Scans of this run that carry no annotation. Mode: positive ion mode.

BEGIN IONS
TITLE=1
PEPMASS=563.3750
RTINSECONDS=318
86.0961 11
98.9847 13
120.0830 9
149.0158 11
201.1722 10
213.1563 12
224.9292 8
229.1224 9
231.9384 7
244.9334 13
259.0724 9
259.2452 8
291.0344 11
309.2014 9
337.9397 10
340.1321 9
358.9092 8
365.0170 10
368.8171 9
395.2690 7
398.8934 5
414.8755 8
425.3875 6
436.9447 6
468.1741 8
485.3353 8
505.3449 6
560.2970 5
563.3774 100
END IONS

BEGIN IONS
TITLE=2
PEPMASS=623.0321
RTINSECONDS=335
99.9978 12
136.0076 11
138.0460 12
226.1501 11
265.1773 14
289.9466 14
290.9372 21
309.9531 11
331.9504 17
349.0209 12
349.9722 11
370.7204 13
373.9674 11
393.9614 16
394.8933 15
395.9606 14
414.7861 15
414.9697 11
428.8545 13
433.9825 12
455.9898 23
457.9745 12
458.9719 12
475.9970 42
477.9943 19
478.0317 11
478.9896 14
493.0863 11
520.0173 13
540.0067 45
558.0103 19
595.5308 10
598.6201 11
621.4202 100
621.4913 12
623.0300 27
END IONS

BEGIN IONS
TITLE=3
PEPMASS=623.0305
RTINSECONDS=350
125.9927 14
166.9788 17
183.9849 12
185.0704 14
206.9706 14
212.0287 16
232.9869 14
246.9216 14
252.2704 14
253.1520 16
264.2715 13
282.2790 46
305.0938 12
316.9532 14
332.9444 12
351.9572 12
353.9556 14
361.3006 16
371.9994 13
373.9579 14
393.9726 18
413.9721 27
415.9726 17
416.9712 11
420.2533 12
445.3385 13
455.9886 17
475.9906 17
477.9877 40
503.6613 15
512.1912 13
527.1083 15
539.9998 54
558.0143 27
621.5139 14
623.0319 100
END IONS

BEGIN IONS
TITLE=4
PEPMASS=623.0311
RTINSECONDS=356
155.0154 13
186.9711 11
199.1389 11
201.0370 12
224.9919 10
228.9299 14
229.9808 10
246.9911 11
248.9224 10
250.9179 11
255.0344 11
270.0129 13
290.9358 14
311.9559 12
332.0240 14
334.2881 10
373.9648 18
393.9722 31
395.9688 21
403.1449 10
413.9787 30
415.9691 37
457.9822 15
461.2493 10
466.0947 10
477.9923 16
478.9917 21
493.9125 11
495.9955 12
504.3311 14
540.0080 82
541.0133 25
552.0182 11
558.0167 32
621.4860 12
623.0281 100
END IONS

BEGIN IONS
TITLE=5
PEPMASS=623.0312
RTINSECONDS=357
82.0285 21
124.9921 15
180.0161 18
186.9657 18
191.9630 15
204.9710 16
245.9395 16
266.0719 21
282.2742 15
287.9543 21
290.9252 16
308.1224 18
329.9579 19
332.9423 27
333.9615 16
350.9774 17
351.9612 40
354.9511 22
390.2502 15
393.9736 25
395.1230 17
404.0515 16
414.9746 16
455.9908 42
457.9900 28
475.9913 25
477.9878 32
478.9933 19
494.0099 17
497.9899 27
540.0062 77
540.1658 16
540.9999 16
558.0212 37
620.8655 16
623.0321 100
END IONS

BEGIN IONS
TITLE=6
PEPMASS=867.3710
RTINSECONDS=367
135.0289 5
150.9781 3
168.1085 3
207.0852 3
281.1364 3
291.0345 3
306.0775 4
343.2519 3
398.7665 4
407.6837 4
414.0015 4
419.2315 2
426.1669 3
437.1892 9
438.1890 4
438.2339 3
439.1956 4
439.2540 3
452.2810 4
452.8815 3
453.1015 3
453.1685 100
453.2638 4
454.1695 24
454.2998 2
455.1725 11
456.1673 3
540.2792 3
625.0330 3
633.2050 3
681.0095 5
794.2755 3
829.4582 4
830.3859 4
847.4454 3
852.1102 3
END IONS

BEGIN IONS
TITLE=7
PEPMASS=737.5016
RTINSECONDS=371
115.0740 18
117.0894 20
146.9388 12
178.9590 15
184.0725 12
282.0807 11
292.2229 11
305.2368 14
360.1724 9
383.2569 12
410.2288 11
423.0870 16
436.2225 14
437.1927 73
437.2445 8
438.1982 47
440.1965 9
468.0328 12
469.3195 14
479.2025 11
492.9770 12
493.1668 9
496.7313 11
517.7136 8
526.8583 9
532.2791 10
569.0601 13
592.5379 14
592.9832 13
614.0594 9
635.1279 10
641.2695 10
643.0527 13
644.0264 18
656.9286 11
737.4984 100
END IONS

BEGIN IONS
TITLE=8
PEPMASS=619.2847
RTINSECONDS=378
125.9921 38
167.0200 28
176.9923 36
203.0431 27
234.9970 36
245.9394 32
265.0052 51
268.9198 28
268.9850 30
277.0318 37
283.0182 67
287.9488 30
289.9428 29
309.9569 30
331.9515 38
332.9592 28
333.9429 30
337.2800 27
338.2769 34
353.9442 30
354.9322 27
357.0451 46
361.2693 28
373.9543 30
393.9712 49
410.2283 27
413.9691 47
415.9678 41
426.8771 30
439.2289 43
457.2222 38
475.9926 29
477.9869 42
540.0061 84
558.0090 100
619.2855 42
END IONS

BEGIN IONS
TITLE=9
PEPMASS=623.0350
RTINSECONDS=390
124.9986 13
159.0883 18
288.0948 16
290.9202 14
291.9304 15
310.9936 14
322.2706 21
323.1626 22
323.2840 15
324.1596 14
343.2002 16
351.1411 15
351.9569 15
357.0061 13
363.2758 18
363.3478 13
391.9994 15
393.9747 25
397.2910 15
413.1241 13
413.9730 15
415.9749 42
455.9913 22
475.9992 28
477.9935 32
479.0009 13
539.6508 17
540.0045 65
541.0159 18
541.0555 14
558.0183 32
575.0165 19
602.0283 17
602.2639 13
621.4130 13
623.0270 100
END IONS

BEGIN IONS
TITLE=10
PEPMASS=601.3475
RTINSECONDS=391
98.9886 5
104.1104 4
111.8996 4
116.0719 4
153.1278 5
172.9549 3
183.1501 4
217.0806 3
222.1119 4
242.1570 4
246.9911 4
253.2693 4
261.0439 4
265.2650 4
282.2790 6
283.2873 7
314.2800 4
322.2725 12
323.1596 100
323.2792 3
324.1602 9
324.2677 4
325.1712 4
327.1808 4
330.1576 4
339.2897 11
340.2898 4
341.1778 4
341.2953 3
346.1416 3
357.2466 4
393.1101 4
415.1225 3
418.7106 5
484.3068 4
486.2116 4
END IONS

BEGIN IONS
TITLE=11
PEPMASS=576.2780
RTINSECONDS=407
91.0514 15
104.1073 56
105.1106 15
112.9956 10
129.0987 12
146.9820 20
201.0085 11
205.0674 10
225.1556 13
277.1473 10
301.1517 13
302.2981 12
315.2989 10
320.1852 11
322.1231 11
338.2427 9
344.3055 10
348.2858 14
361.2551 10
368.0574 11
375.2003 9
377.1203 14
393.9457 13
405.1305 9
405.1705 10
419.2920 10
429.5009 11
437.2517 9
459.2423 100
460.2608 22
515.3540 11
518.3235 28
519.3173 21
520.3314 14
524.3323 10
562.3450 11
END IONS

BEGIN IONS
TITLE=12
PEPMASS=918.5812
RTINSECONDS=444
104.1084 30
142.0216 27
164.9304 32
184.0715 30
203.0829 30
247.9294 24
282.2776 31
302.1604 25
310.3072 24
341.3075 92
342.2979 29
390.1758 27
413.1447 23
419.2542 25
421.2652 23
422.2736 27
458.2873 24
461.2625 24
461.4034 25
463.2050 26
464.3145 38
466.3183 30
473.1729 31
481.2282 51
482.3232 100
483.2229 27
491.3803 22
504.3002 38
508.1466 27
526.2769 42
577.5081 26
591.5558 24
745.4584 26
756.5277 27
856.3869 25
902.6967 33
END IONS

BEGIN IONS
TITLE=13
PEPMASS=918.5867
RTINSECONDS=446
133.0840 41
140.9881 38
172.9914 54
184.0793 66
341.2990 38
342.3500 31
343.7565 30
381.1616 40
414.1752 30
430.9485 31
464.3046 31
465.2452 55
481.2299 60
482.2396 73
482.3300 61
483.3272 100
503.1976 40
523.2137 31
533.2372 40
544.4222 37
547.3463 34
547.5389 40
548.3671 36
607.2942 40
609.3534 33
620.2758 32
625.3259 30
670.7509 40
678.1849 35
685.6078 29
710.3901 29
741.3817 28
799.1678 32
799.4544 48
880.9984 35
899.6165 29
END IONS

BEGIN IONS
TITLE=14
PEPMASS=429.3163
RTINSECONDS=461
82.9437 10
113.9124 6
117.9576 9
119.0829 11
149.1127 7
158.0394 16
175.0235 10
180.9793 12
184.0774 10
186.0858 8
226.0424 9
240.1071 10
242.9617 5
274.8390 12
298.1649 6
298.8621 8
306.9576 11
311.9897 6
324.3247 7
343.7673 12
345.2321 6
349.0320 7
354.3329 6
355.2503 11
365.2674 6
367.2113 9
371.1568 9
386.3209 11
429.3156 100
END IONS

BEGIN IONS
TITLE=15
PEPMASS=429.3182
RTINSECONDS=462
81.0680 9
109.1057 6
119.0894 7
123.1122 7
136.9667 7
144.0754 5
155.1266 6
159.0681 7
166.9788 7
196.0734 6
203.9333 5
209.1469 9
215.1838 6
223.1439 8
233.1538 8
234.0440 9
239.1348 11
243.1353 7
266.8893 8
300.2659 8
302.1738 5
309.9636 6
311.2993 10
313.6950 4
315.1896 6
324.3211 7
336.9973 6
339.2233 5
371.8235 6
372.1302 5
386.3014 5
388.0929 4
393.1689 4
410.3044 5
411.3221 7
429.3165 100
END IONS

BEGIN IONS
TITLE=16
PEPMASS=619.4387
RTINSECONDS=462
126.1257 32
126.1413 32
136.0586 27
153.1990 28
164.9276 28
180.1013 32
184.1197 28
185.9585 36
203.7942 26
244.8648 27
247.1783 35
265.2583 31
270.9804 27
273.2167 26
290.9325 33
292.9240 25
309.0124 31
341.3045 26
349.2586 26
368.2330 28
383.2172 32
393.9664 36
401.2190 31
413.9770 45
416.1840 26
475.9938 41
476.0649 36
476.9936 27
477.9897 41
540.0059 100
540.9973 25
558.0233 61
565.0354 26
602.0186 29
617.4271 44
619.4417 90
END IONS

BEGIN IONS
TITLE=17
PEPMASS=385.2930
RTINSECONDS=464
82.9456 12
103.0907 11
145.0508 12
173.0177 6
173.9865 14
183.0587 9
184.0822 8
184.9571 4
190.1046 7
204.9852 11
220.1639 9
231.2034 8
256.0037 8
270.1960 10
274.2202 8
300.2938 9
324.3298 19
325.3336 10
337.3664 9
344.1291 10
368.3098 5
383.2060 8
385.2935 100
END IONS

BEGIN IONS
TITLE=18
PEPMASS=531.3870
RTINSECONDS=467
109.1036 13
120.9886 13
143.0205 10
159.1434 16
165.1294 10
173.0724 13
184.0739 16
193.0843 10
200.8621 11
212.9792 11
225.0782 14
242.2806 10
247.0003 13
251.2674 10
253.9117 11
272.1729 11
306.8741 13
311.2565 9
314.1283 14
314.2270 9
328.2062 7
330.1502 8
332.7812 7
357.1826 9
359.1803 8
396.1426 8
399.0997 16
437.3517 9
447.2975 10
457.2871 9
457.9973 10
473.2846 9
485.2431 8
491.0757 9
526.9395 7
531.3852 100
END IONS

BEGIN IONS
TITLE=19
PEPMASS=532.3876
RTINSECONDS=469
115.0759 43
117.0869 37
123.1210 38
157.1210 23
175.1313 41
182.0995 27
188.1169 31
204.1575 22
221.0257 27
222.8796 27
241.1678 30
242.2464 23
263.1676 29
264.1456 27
277.1572 27
281.2126 31
291.1562 33
299.9386 31
321.2425 39
339.3001 40
351.1557 31
355.1565 28
357.2462 34
365.2065 28
383.3337 30
384.8570 23
453.3040 24
461.2698 33
474.1453 28
475.3017 24
476.7546 23
481.3316 27
512.1010 30
526.1273 34
529.3467 23
532.3842 100
END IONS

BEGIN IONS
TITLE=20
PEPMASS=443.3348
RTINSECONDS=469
102.0859 10
112.1120 17
121.0979 14
123.1210 11
136.9853 15
144.0779 15
149.0885 10
165.0885 11
176.0692 9
177.0914 9
181.1203 10
183.1419 9
187.0933 10
209.1181 9
215.0264 11
226.1172 10
226.1471 13
255.1263 9
283.2654 16
284.2643 10
297.2012 10
300.8966 11
321.3352 15
339.8313 15
340.3218 13
343.2221 11
343.3510 12
365.1838 9
415.1748 11
424.3177 10
440.4077 10
440.7964 10
441.2054 10
441.2472 10
441.4234 10
443.3344 100
END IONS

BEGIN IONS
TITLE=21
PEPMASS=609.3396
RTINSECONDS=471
104.1043 8
132.9877 7
140.9645 9
164.9328 5
177.1471 6
180.0721 5
184.0784 11
187.1070 6
188.1608 7
198.1667 6
205.1161 8
221.2269 5
241.7767 6
253.1206 5
254.9804 4
263.1583 6
265.0157 7
326.3795 5
346.2340 7
355.2618 5
375.3587 6
385.1305 6
388.1245 4
426.4500 5
467.3731 5
469.3875 5
470.4005 5
491.2786 8
498.1139 7
510.7395 6
585.2050 6
606.3955 8
607.0593 9
607.1964 6
607.3973 4
609.3408 100
END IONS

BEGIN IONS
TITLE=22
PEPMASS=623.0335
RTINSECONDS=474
127.9902 37
144.0018 24
172.9891 30
184.0729 79
185.0762 26
244.1659 31
247.9952 26
261.1309 31
277.1843 25
289.9404 24
291.9394 25
321.2254 29
322.2630 23
330.9458 25
333.9469 25
353.9446 27
373.9598 27
403.9040 28
407.2468 23
413.9786 28
414.9894 25
415.9687 41
416.9719 25
434.9737 24
439.4711 25
475.9950 37
477.9961 66
478.9944 23
501.7546 25
540.0092 80
540.0579 42
545.4067 23
558.0147 94
595.3137 32
619.4443 58
623.0363 100
END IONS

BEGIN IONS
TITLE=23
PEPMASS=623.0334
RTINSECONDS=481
97.0638 21
107.0828 18
174.1096 16
178.0053 19
191.2188 16
196.8620 17
206.9678 17
209.9527 17
217.1450 17
224.0386 21
243.0858 17
262.2463 19
267.9426 18
268.9196 18
290.9277 34
293.1747 17
324.8119 18
329.1108 17
331.9586 35
341.2988 24
353.9550 17
354.9433 23
378.6934 18
393.9731 20
415.9707 29
461.8726 19
474.2149 16
475.9937 29
477.9911 36
483.4105 31
540.0044 69
619.3651 24
619.4437 23
620.3995 19
621.4269 18
623.0292 100
END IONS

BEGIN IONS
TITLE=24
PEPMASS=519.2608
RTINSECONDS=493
97.0638 9
117.0892 6
136.0517 6
147.0639 12
153.0933 9
184.0685 15
194.0800 11
194.1160 8
251.0391 7
252.0558 6
287.1576 8
297.0505 7
307.0999 8
308.1186 4
343.2222 6
363.1772 6
366.1723 8
377.3098 8
401.2152 4
419.2353 5
421.2320 5
421.4727 5
433.1797 9
462.2529 5
503.3492 6
514.9979 5
516.9712 10
519.2627 100
END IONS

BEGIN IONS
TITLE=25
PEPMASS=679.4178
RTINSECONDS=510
101.0620 7
108.0492 7
184.0727 10
208.0586 6
234.8413 5
251.1254 5
255.2341 6
268.1214 6
284.2141 6
291.2070 5
301.2275 5
307.3512 5
319.1544 6
323.1867 6
349.2250 7
353.2691 10
368.1873 7
434.2060 9
439.2116 5
493.2670 6
495.2654 7
496.2679 9
530.3167 5
536.5192 7
537.4312 5
538.4381 8
551.3265 7
552.3287 6
553.3867 5
576.2177 6
607.3944 13
620.5178 6
634.0145 7
663.4493 5
665.1195 6
679.4139 100
END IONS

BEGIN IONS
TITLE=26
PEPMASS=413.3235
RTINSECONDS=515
115.0994 10
121.0980 7
125.0053 10
125.8981 5
133.0611 6
137.0599 9
153.0564 14
154.9906 4
164.9303 5
166.0631 6
169.1203 8
174.1175 8
177.0148 7
184.0703 7
188.2017 4
195.1505 7
225.0395 5
240.2706 8
251.0501 6
284.1742 7
302.1049 6
310.3069 9
326.1066 4
326.2430 5
342.2177 5
370.2845 6
389.3904 6
411.2555 4
413.3245 100
END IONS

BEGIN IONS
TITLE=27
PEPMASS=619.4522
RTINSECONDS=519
101.0940 23
108.0823 100
117.0900 92
137.0637 25
151.0731 26
155.1142 26
171.7907 32
175.1304 30
179.1048 23
181.0602 24
194.0937 37
197.0850 28
200.8504 24
220.1753 37
233.1779 24
249.2546 26
260.0360 26
264.2748 26
362.2380 30
391.3105 24
394.0324 34
409.2419 24
426.3048 30
429.2949 26
441.3264 24
477.3517 55
477.9750 30
478.3448 26
481.1920 43
490.1198 25
540.0427 26
541.0364 26
556.8948 31
605.4482 27
616.3801 28
617.5963 23
END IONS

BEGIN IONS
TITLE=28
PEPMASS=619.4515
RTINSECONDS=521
87.0430 37
108.0865 38
115.0741 41
116.0782 39
117.0919 92
118.0936 29
175.1314 34
184.0765 59
198.1553 37
202.1657 35
232.1259 39
233.1763 36
251.1885 47
289.0402 39
291.2207 29
293.1779 36
315.2178 31
349.2697 36
362.2231 32
368.2825 37
383.3961 29
396.0278 30
411.3117 39
477.3557 100
477.9839 29
478.3734 41
482.9686 29
503.2910 44
535.0148 30
540.0054 43
541.0181 41
555.0811 33
586.8454 34
603.2787 29
616.5801 29
619.4457 51
END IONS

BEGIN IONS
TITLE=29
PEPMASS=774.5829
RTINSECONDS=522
104.1002 13
109.0974 9
121.1001 10
132.9372 11
138.0506 10
184.0731 100
185.0807 31
186.0750 20
219.1737 22
248.2546 9
252.2609 11
254.8184 9
264.2688 28
265.2517 11
266.2823 11
325.2740 20
328.3286 9
356.1013 10
377.1552 10
397.2392 9
445.1307 10
477.3713 9
480.2552 12
540.3987 9
575.5485 12
579.4912 12
589.5307 10
592.6479 11
614.5064 10
631.5696 9
633.5871 14
635.5875 9
661.6281 10
694.0026 12
719.2759 11
758.5510 9
END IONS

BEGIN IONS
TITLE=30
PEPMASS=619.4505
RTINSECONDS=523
115.0745 100
117.0976 55
140.1065 74
164.0301 55
175.1339 63
184.0710 57
184.1034 59
198.8694 80
217.1974 72
277.1902 63
288.9825 95
363.0102 64
367.2492 54
369.2099 78
401.2585 71
413.2448 50
415.9769 64
418.4090 57
425.0056 57
451.2493 53
459.3209 68
475.3752 57
477.3681 61
477.9966 64
478.3487 57
507.2853 68
523.3994 64
525.4069 59
540.0056 50
541.0039 64
561.1293 58
562.2552 63
575.4189 75
616.5839 84
617.5415 68
619.4485 82
END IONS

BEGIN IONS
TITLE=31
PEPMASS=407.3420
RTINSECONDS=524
52.9449 18
109.1057 18
124.9986 13
127.0538 11
149.0181 11
155.0622 11
164.9301 11
165.0374 12
177.1284 7
178.1193 9
182.0869 12
184.0741 32
190.0057 10
197.0097 10
217.1185 15
233.1416 11
261.1465 5
264.2710 10
270.9706 13
279.1764 8
362.3063 8
393.2793 9
405.2466 8
407.3409 100
END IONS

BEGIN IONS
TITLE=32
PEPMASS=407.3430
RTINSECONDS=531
65.9308 12
83.0869 9
86.0980 6
120.0786 7
125.0009 6
134.9296 8
136.0843 7
143.0039 9
151.1467 6
154.9436 7
164.1068 5
169.0713 6
182.0835 17
184.0730 16
184.8921 8
185.0760 7
188.7994 5
189.1109 10
194.1327 6
195.0878 8
196.0931 7
200.0320 8
227.9505 8
264.2722 7
265.2786 16
267.2404 7
274.8327 5
285.1268 8
321.2394 6
324.3000 6
331.3253 9
351.1785 5
366.8614 8
405.1711 7
405.2711 7
407.3435 100
END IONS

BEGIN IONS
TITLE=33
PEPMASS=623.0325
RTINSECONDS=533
88.9995 22
106.0504 25
110.9680 22
125.9897 27
126.0143 33
184.9274 21
192.1658 24
239.1137 21
253.1018 22
254.9235 22
268.3042 26
279.1602 25
287.9400 23
305.9629 30
311.9552 38
331.1736 24
352.9392 26
393.9637 26
394.0530 23
397.3588 28
413.9720 24
434.9735 22
449.2974 24
461.2581 22
461.3862 22
468.2261 24
477.9886 60
502.3201 28
540.0040 64
541.0283 28
558.0156 68
559.9963 28
563.4026 21
586.4323 22
620.7618 22
623.0292 100
END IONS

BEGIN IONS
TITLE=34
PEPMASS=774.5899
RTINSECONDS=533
65.0012 7
86.0962 8
113.0740 12
123.1124 10
152.0548 7
154.0493 9
164.9228 7
183.8342 10
184.0298 9
184.0743 100
184.1102 8
185.0719 14
194.1218 9
195.0053 15
212.1709 9
217.0544 7
252.2645 8
264.2738 10
265.2797 10
267.2665 11
295.3096 10
308.1295 8
328.3183 8
338.2799 10
351.2197 8
373.0863 8
381.2978 8
490.4070 8
533.4592 9
592.5521 8
592.5860 9
606.5505 8
625.4459 7
628.4871 8
675.6086 8
774.5838 23
END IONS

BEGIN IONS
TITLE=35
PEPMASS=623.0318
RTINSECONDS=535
65.8856 15
156.0689 20
164.9328 25
184.0749 45
186.9927 19
203.9475 15
210.0823 20
218.9119 16
230.1344 19
251.0154 16
263.9488 20
290.0144 20
292.2598 17
311.9636 23
331.9524 17
342.2359 16
368.3475 19
393.9667 35
413.9738 15
452.2976 16
455.9901 18
456.9854 16
458.3888 18
475.9920 52
476.0217 22
477.9891 15
478.9897 16
493.3425 20
494.0006 16
496.0173 17
540.0057 46
558.0143 34
619.3700 15
620.3698 16
621.4938 17
623.0301 100
END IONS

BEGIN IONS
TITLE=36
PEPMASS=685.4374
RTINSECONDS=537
86.0990 6
118.0850 4
121.1001 6
184.0734 33
229.2005 5
230.1434 5
237.1194 6
260.1708 5
264.1909 5
265.1061 4
281.9366 4
295.1622 7
314.2797 4
336.1767 7
360.2244 5
362.2344 5
401.3065 5
421.2318 4
425.3338 5
435.2547 4
435.3151 5
442.2122 5
478.2533 5
496.2607 4
499.2009 5
499.2809 5
499.3120 5
550.8087 5
552.7231 5
585.5122 5
606.4319 5
607.4260 7
608.4364 4
630.3861 4
673.3683 4
685.4335 100
END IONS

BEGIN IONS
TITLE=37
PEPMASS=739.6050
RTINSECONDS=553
120.9645 10
150.1316 8
171.1192 10
184.0725 32
185.0778 8
188.0271 7
189.1654 10
225.0931 10
239.1563 10
262.1758 9
265.2453 7
283.8256 8
316.1927 7
366.1570 7
378.3181 10
381.2951 100
381.3710 7
382.2972 38
383.2210 7
383.3059 8
385.2323 11
401.2987 11
426.2363 7
449.3936 10
480.3249 9
503.2553 8
547.2131 9
576.5425 8
589.3715 8
601.5272 8
602.4197 10
606.0013 9
666.4741 8
682.4684 15
737.0954 7
737.4301 8
END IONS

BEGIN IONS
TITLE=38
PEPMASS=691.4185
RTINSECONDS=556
104.1022 7
124.0935 7
163.1151 7
184.0733 27
206.1251 8
206.9021 8
211.0920 7
219.1737 7
220.2051 8
231.1368 8
239.2364 9
242.8503 6
279.1334 6
280.1239 7
280.1772 8
281.1374 7
282.2439 7
313.1814 6
332.1616 6
335.1826 7
363.1849 7
369.1569 7
385.2319 6
387.2438 12
445.2149 8
446.1717 7
490.1380 8
537.3627 8
552.1489 8
564.2847 7
629.5883 7
682.3742 10
688.3797 8
688.5375 7
689.4401 16
691.4173 100
END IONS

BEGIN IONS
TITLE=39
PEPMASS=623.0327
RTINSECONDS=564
124.9386 19
140.0102 19
184.0721 32
185.9585 19
186.9629 19
207.9012 21
256.1689 19
260.1645 19
264.2651 27
265.2843 23
268.9262 21
288.1522 19
289.9454 40
290.9495 22
310.9901 22
351.9631 19
354.9395 24
393.9637 44
395.9800 19
413.9777 24
415.9681 20
439.7747 19
452.2554 19
457.9676 23
476.0000 31
477.9873 58
540.0066 69
558.0106 20
567.3628 35
618.4156 19
619.3552 24
619.4021 20
620.3845 21
620.4391 19
621.4893 23
623.0338 100
END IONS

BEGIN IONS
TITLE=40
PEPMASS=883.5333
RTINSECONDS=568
117.0891 10
143.0894 15
220.2079 12
258.1420 9
292.1577 11
305.9751 22
417.1885 11
429.3074 11
450.2452 10
471.3447 12
472.2601 12
528.3022 15
551.3454 13
576.3325 9
595.0846 9
599.5104 9
602.5124 11
605.5952 10
615.7045 10
618.3264 14
618.5241 10
619.2781 12
621.3205 9
629.3444 13
637.3929 12
638.3051 23
650.2242 12
668.3536 15
687.5051 14
728.7486 12
743.5864 10
826.5573 14
879.6119 18
881.5792 9
881.7474 10
883.5325 100
END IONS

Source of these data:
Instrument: maXis
Study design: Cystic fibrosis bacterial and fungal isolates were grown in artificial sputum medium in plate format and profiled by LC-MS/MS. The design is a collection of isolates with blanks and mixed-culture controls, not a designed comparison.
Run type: blank
Dataset: CF Strains ASM Media
